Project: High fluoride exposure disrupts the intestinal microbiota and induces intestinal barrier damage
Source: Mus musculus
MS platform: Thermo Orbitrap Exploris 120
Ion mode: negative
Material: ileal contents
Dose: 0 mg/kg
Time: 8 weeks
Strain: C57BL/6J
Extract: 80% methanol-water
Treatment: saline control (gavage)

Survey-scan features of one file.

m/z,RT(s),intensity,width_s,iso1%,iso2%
307.0851,208,1.5e6,3,14,5
425.1017,208,1.4e6,3,18,-
306.1011,208,8.6e5,3,12,-
431.1917,208,7.9e5,3,22,-
497.2720,208,4.7e5,4,-,-
287.1243,208,1.4e6,2,14,-
241.1190,208,1.3e6,2,12,-
559.2251,208,1.3e6,2,31,8
317.0331,208,7.9e5,4,13,-
253.0172,209,3.0e6,3,12,-
404.1915,209,8.2e5,2,-,-
416.0584,209,7.5e5,4,19,-
243.1710,209,6.6e5,2,14,-
160.8417,209,6.2e5,8,-,-
162.8388,209,6.2e5,8,-,-
302.1506,209,9.1e5,2,21,-
319.1393,209,3.4e6,2,16,-
259.0753,209,9.5e5,2,-,-
350.1057,209,6.2e5,7,-,-
444.0534,209,5.7e5,2,21,-
178.0506,209,5.4e5,2,-,-
415.1602,210,1.2e6,2,24,-
363.1584,210,6.1e5,2,15,-
409.0590,210,5.2e5,3,21,-
212.0019,210,2.7e6,5,8,5
347.0367,210,1.7e6,2,14,8
241.1077,210,5.7e5,2,-,-
321.1462,210,1.3e6,2,15,30
387.1662,210,1.0e6,6,-,-
331.1755,210,5.9e5,2,18,-
239.0591,210,4.8e5,3,-,-
427.2552,210,4.6e5,2,23,-
215.5356,211,2.2e6,8,-,-
397.1857,211,1.8e6,2,22,-
381.0752,211,2.6e6,3,18,-
227.1285,211,8.6e5,3,-,-
365.1808,211,6.6e5,2,-,-
273.0909,211,5.8e5,3,-,-
228.1238,211,5.6e5,2,-,-
300.1922,211,1.4e6,2,17,-
708.1276,211,6.6e5,3,43,-
517.1001,211,6.4e5,3,32,-
370.0680,211,5.6e5,2,-,-
402.0055,211,5.6e5,3,-,-
309.1007,211,1.0e6,10,15,-
593.0860,211,7.0e5,2,31,-
89.0242,212,3.1e6,86,-,-
447.1540,212,1.7e6,2,20,-
461.1083,212,9.9e5,2,23,-
456.1530,212,7.1e5,3,25,-
165.0190,212,1.9e6,15,9,-
87.0086,212,1.8e6,73,5,-
250.0716,212,3.6e6,2,13,-
438.2390,212,2.5e6,2,31,-
387.2240,212,1.8e6,2,18,-
203.0921,212,1.1e6,2,11,-
810.2312,212,7.7e5,1,46,-
399.1652,212,5.6e5,3,19,-
289.0382,212,4.6e5,3,-,-
314.1063,212,3.2e6,2,14,8
241.1189,212,1.9e6,2,-,-
476.0795,212,1.7e6,3,17,11
330.2028,213,7.6e5,2,25,-
491.1206,213,4.7e5,2,30,-
243.1344,213,4.6e5,4,-,-
331.1181,213,1.7e6,2,24,-
172.0976,213,9.7e5,2,-,-
548.2719,213,9.0e5,3,28,-
301.1397,213,6.8e5,2,14,25
277.1553,213,6.3e5,2,18,-
379.1752,213,6.2e5,2,-,-
365.0805,214,2.9e6,3,17,4
246.0979,214,9.0e5,2,-,-
222.0261,214,6.7e5,2,-,-
664.2938,214,4.6e5,2,68,-
300.1923,214,2.5e6,2,12,-
366.1186,214,2.1e6,2,17,-
336.1559,214,5.1e5,2,20,-
353.1532,214,3.4e6,2,19,3
129.0555,214,3.1e6,5,-,-
482.2287,214,7.9e5,2,30,-
280.0821,214,6.4e5,2,18,-
299.1495,214,4.4e5,2,-,-
435.1404,215,1.7e6,2,25,7
196.0070,215,1.2e6,5,9,-
323.1625,215,1.0e6,2,17,28
403.1600,215,8.9e5,4,15,-
472.2003,215,5.6e5,2,42,43
323.1163,215,5.5e5,3,14,-
371.0976,215,1.3e6,2,16,-
350.1813,215,8.2e5,2,17,-
662.3206,215,5.4e5,3,35,-
356.1818,215,4.6e5,3,-,-
305.1057,215,4.5e5,4,-,-
418.2074,215,8.0e5,2,22,-
291.0651,216,2.7e6,3,10,37
595.1298,216,9.6e5,3,31,-
459.1290,216,1.7e6,2,24,-
307.1393,216,1.1e6,3,15,10
365.1960,216,7.1e5,3,23,-
